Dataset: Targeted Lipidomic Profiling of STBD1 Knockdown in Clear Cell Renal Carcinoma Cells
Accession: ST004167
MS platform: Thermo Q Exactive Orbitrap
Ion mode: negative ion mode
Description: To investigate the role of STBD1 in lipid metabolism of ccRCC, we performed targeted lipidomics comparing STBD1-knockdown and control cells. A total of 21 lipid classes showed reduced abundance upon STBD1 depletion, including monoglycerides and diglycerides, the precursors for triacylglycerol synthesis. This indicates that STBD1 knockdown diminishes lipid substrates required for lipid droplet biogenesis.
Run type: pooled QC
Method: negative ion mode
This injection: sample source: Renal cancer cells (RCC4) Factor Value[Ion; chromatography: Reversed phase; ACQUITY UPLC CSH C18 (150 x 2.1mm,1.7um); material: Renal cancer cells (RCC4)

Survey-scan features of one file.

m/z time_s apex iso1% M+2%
561.9501 71 2.6e4 - -
571.9788 71 2.1e4 - -
271.9087 71 1.7e4 - -
301.7845 71 1.7e4 - -
385.8863 71 1.5e4 - -
312.8365 73 6.8e4 - -
228.8536 73 3.6e4 - -
397.2268 73 1.9e4 - -
329.8464 73 1.9e4 - -
400.9389 73 1.7e4 - -
498.2632 74 1.9e5 25 -
202.8570 74 1.2e5 6 -
326.8885 74 1.2e5 26 5
277.1446 74 4.5e4 - -
257.0487 74 4.4e4 - -
260.8990 74 4.2e4 - -
256.1919 74 2.7e4 - -
586.3153 74 2.0e4 - -
302.9561 74 1.6e4 - -
417.8761 76 1.7e5 40 15
242.9057 76 1.4e5 - -
259.9007 76 1.3e5 - -
526.2580 76 1.2e5 31 -
299.7765 76 8.5e4 - -
215.8457 76 8.0e4 - -
216.8535 76 7.6e4 - -
256.9063 76 6.5e4 15 -
300.7845 76 4.5e4 - -
301.9558 76 4.3e4 - -
303.8987 76 3.9e4 - -
274.8960 76 3.3e4 - -
300.7767 76 3.0e4 - -
243.9059 76 3.0e4 - -
415.8815 76 2.7e4 - -
316.6992 76 2.5e4 - -
443.8236 76 2.2e4 - -
293.8700 76 2.2e4 - -
248.9837 76 2.2e4 - -
216.8458 76 1.9e4 - -
240.9111 76 1.9e4 - -
